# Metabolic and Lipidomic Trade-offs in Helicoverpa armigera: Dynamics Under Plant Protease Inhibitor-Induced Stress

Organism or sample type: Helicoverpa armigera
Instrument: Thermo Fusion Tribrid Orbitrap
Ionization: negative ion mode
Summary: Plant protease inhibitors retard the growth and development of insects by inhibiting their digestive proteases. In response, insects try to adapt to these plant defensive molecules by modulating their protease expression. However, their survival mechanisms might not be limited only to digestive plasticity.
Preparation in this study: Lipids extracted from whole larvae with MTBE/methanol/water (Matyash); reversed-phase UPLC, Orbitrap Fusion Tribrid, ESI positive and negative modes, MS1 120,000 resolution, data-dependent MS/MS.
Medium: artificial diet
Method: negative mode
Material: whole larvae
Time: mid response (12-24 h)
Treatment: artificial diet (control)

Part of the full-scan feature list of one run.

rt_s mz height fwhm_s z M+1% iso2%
855 367.906 2.4e4 84 - - -
855 339.200 1.7e4 110 - - -
855 738.698 1.6e4 7 - - -
855 782.724 1.0e4 7 - - -
858 750.698 1.0e4 11 1 69 -
860 303.057 1.7e4 38 - - -
861 923.734 1.1e4 11 - - -
863 891.711 1.8e4 12 1 66 -
867 752.714 1.0e4 10 1 53 -
870 442.894 1.4e4 7 - - -
877 920.746 2.3e4 13 - - -
877 925.750 1.2e4 11 1 66 -
880 919.743 3.4e4 12 - - -
884 933.759 1.3e4 10 1 76 -
885 827.564 1.3e4 10 - - -
885 455.102 1.4e4 5 - - -
886 738.509 9.4e3 7 1 43 -
896 949.782 1.9e4 14 1 37 -
897 961.790 2.7e4 11 1 65 23
898 932.784 9.6e3 11 1 43 -
901 931.780 1.9e4 8 - - -
903 889.674 1.3e4 30 - - -
911 989.822 3.1e4 16 1 72 29
912 960.815 1.2e4 12 - - -
915 959.811 1.6e4 13 - - -
916 888.671 2.1e4 31 - - -
917 1003.837 4.5e4 13 - - -
919 1004.841 3.1e4 13 1 39 14
921 1017.853 1.4e4 13 - - -
927 257.052 2.7e4 55 1 14 -
928 916.693 1.1e4 45 1 34 -
929 983.677 1.1e4 30 - - -
931 345.105 3.5e4 71 - - -
932 299.099 5.1e4 138 - - -
932 1031.869 1.4e4 10 1 79 23
933 312.973 9.7e3 76 - - -
935 341.146 1.4e4 89 - - -
935 362.167 1.1e4 112 - - -
935 982.674 2.1e4 26 - - -
935 339.201 1.8e4 125 - - -
937 914.687 4.9e4 45 1 56 -
937 253.145 1.4e4 130 - - -
937 367.052 1.2e4 69 - - -
938 387.152 9.7e3 46 - - -
939 338.198 5.9e4 88 - - -
944 361.164 4.4e4 146 - - -
944 236.106 1.7e4 128 - - -
944 268.983 1.0e4 95 - - -
950 257.176 1.2e4 148 - - -
952 240.929 5.2e4 135 - - -
953 434.863 7.8e4 115 - - -
953 296.891 6.9e4 125 - - -
953 381.869 9.4e3 61 - - -
955 298.888 4.8e4 122 - - -
955 354.850 1.5e4 59 - - -
959 286.862 1.7e4 100 - - -
959 452.917 1.2e4 30 - - -
960 228.903 2.8e4 120 - - -
960 446.907 1.1e4 97 - - -
960 368.872 1.1e4 100 - - -
964 409.312 2.0e4 118 - - -
964 315.255 1.5e4 153 - - -
964 326.984 1.3e4 150 - - -
968 230.900 1.9e4 118 - - -
969 422.837 2.4e4 110 - - -
971 490.825 3.9e4 105 - - -
971 356.847 1.5e4 103 - - -
971 616.771 1.5e4 88 - - -
971 436.860 1.4e4 110 - - -
971 378.277 1.3e4 95 - - -
971 639.858 9.5e3 68 - - -
973 364.878 8.3e4 122 - - -
973 391.897 2.7e4 116 - - -
973 265.148 2.3e4 117 - - -
973 820.735 1.2e4 84 - - -
973 734.911 1.0e4 107 - - -
975 609.559 4.9e4 105 1 42 -
975 694.788 4.9e4 100 - - -
975 504.848 1.6e4 114 - - -
975 517.844 1.5e4 103 - - -
975 376.911 9.7e3 103 - - -
976 366.875 5.0e4 124 - - -
976 562.806 1.4e4 102 - - -
976 473.284 1.3e4 77 - - -
976 311.202 1.3e4 104 - - -
978 375.911 2.1e4 134 - - -
978 285.207 1.3e4 298 - - -
978 856.766 9.5e3 27 - - -
980 377.274 5.3e4 131 - - -
980 390.881 1.0e4 113 - - -
980 480.796 9.5e3 68 - - -
982 492.822 3.5e4 107 - - -
982 832.760 3.4e4 97 - - -
982 754.744 1.3e4 90 - - -
982 501.857 1.3e4 100 - - -
982 1034.726 1.2e4 88 - - -
984 581.528 3.8e4 111 - - -
984 307.923 1.9e4 121 - - -
984 752.747 1.3e4 88 - - -
984 449.856 1.3e4 96 - - -
984 519.841 1.2e4 89 - - -
984 997.828 9.7e3 25 - - -
984 888.722 9.6e3 54 - - -
984 582.883 9.5e3 75 - - -
985 840.792 8.2e4 99 - - -
985 333.939 4.8e4 135 - - -
985 898.751 3.1e4 88 - - -
985 978.765 3.0e4 99 - - -
985 900.748 2.6e4 91 - - -
985 325.185 2.0e4 124 - - -
985 311.169 2.0e4 127 - - -
985 429.151 1.9e4 133 - - -
985 686.756 1.7e4 89 - - -
985 776.798 1.4e4 93 - - -
985 494.819 1.3e4 98 - - -
985 1170.012 1.2e4 16 - - -
985 482.793 9.6e3 71 - - -
985 643.853 9.4e3 43 - - -
987 459.885 3.6e4 113 - - -
987 529.870 1.4e4 102 - - -
989 626.800 5.6e4 104 - - -
989 323.910 2.2e4 118 - - -
989 478.946 1.6e4 112 - - -
989 822.732 1.4e4 93 - - -
989 672.821 1.1e4 75 - - -
989 323.187 9.7e3 64 - - -
989 554.909 9.4e3 73 - - -
991 774.802 7.6e4 100 - - -
991 830.763 3.2e4 89 - - -
991 424.834 2.6e4 105 - - -
991 288.859 1.7e4 106 - - -
991 867.812 1.4e4 99 - - -
991 802.782 1.0e4 9 - - -
993 572.835 1.7e4 107 - - -
993 684.759 1.7e4 89 - - -
993 318.948 1.6e4 86 - - -
993 708.811 1.5e4 107 - - -
993 890.719 1.5e4 82 - - -
993 788.778 1.2e4 73 - - -
993 297.154 9.6e3 36 - - -
994 630.794 1.7e4 103 - - -
994 700.801 1.0e4 21 - - -
994 1102.713 9.7e3 61 - - -
996 637.591 2.1e4 91 - - -
996 462.960 1.6e4 131 - - -
996 430.926 1.2e4 112 - - -
998 558.813 4.8e4 103 - - -
998 968.735 1.9e4 91 - - -
998 640.823 1.7e4 106 - - -
998 639.829 1.4e4 104 - - -
998 766.770 1.2e4 97 - - -
998 498.914 1.2e4 106 - - -
998 584.816 1.1e4 97 - - -
998 548.784 1.1e4 66 - - -
998 843.792 9.4e3 91 - - -
1000 628.797 4.9e4 106 - - -
1000 696.785 4.8e4 95 - - -
1000 379.269 3.2e4 130 - - -
1000 1044.755 2.6e4 93 - - -
1000 731.836 2.5e4 100 - - -
1000 491.361 2.3e4 121 - - -
1000 410.958 1.6e4 123 - - -
1000 698.782 1.5e4 93 - - -
1000 1036.723 1.2e4 88 - - -
1002 420.251 1.6e4 113 - - -
1002 550.781 1.4e4 102 - - -
1002 461.882 1.2e4 107 - - -
1002 1078.749 1.0e4 29 - - -
1003 762.776 3.9e4 104 - - -
1003 799.825 1.8e4 99 - - -
1003 618.768 1.7e4 100 - - -
1003 587.828 1.2e4 72 - - -
1003 571.499 1.2e4 79 - - -
1003 328.169 1.1e4 79 - - -
1003 565.127 1.1e4 105 - - -
1005 966.738 1.7e4 91 - - -
1005 721.807 1.4e4 86 - - -
1005 1198.043 1.1e4 9 - - -
1007 401.926 6.0e4 128 - - -
1007 560.810 4.3e4 107 - - -
1007 595.860 4.0e4 107 - - -
1007 875.785 1.6e4 77 - - -
1007 599.531 1.2e4 73 - - -
1007 602.836 1.1e4 11 - - -
1007 654.801 9.8e3 66 - - -
1009 916.703 1.9e4 43 - - -
1009 582.531 1.6e4 102 - - -
1009 740.809 1.2e4 75 - - -
1009 938.758 1.1e4 38 - - -
1009 329.234 1.0e4 123 - - -
1010 764.773 3.9e4 95 - - -
1010 585.832 1.5e4 102 - - -
1010 1185.743 1.2e4 30 - - -
1010 1010.761 1.1e4 20 - - -
1010 393.895 1.0e4 108 - - -
1012 637.832 2.2e4 97 - - -
1012 445.896 1.3e4 124 - - -
1012 789.795 1.0e4 75 - - -
1014 527.873 4.0e4 112 - - -
1014 360.975 1.4e4 127 - - -
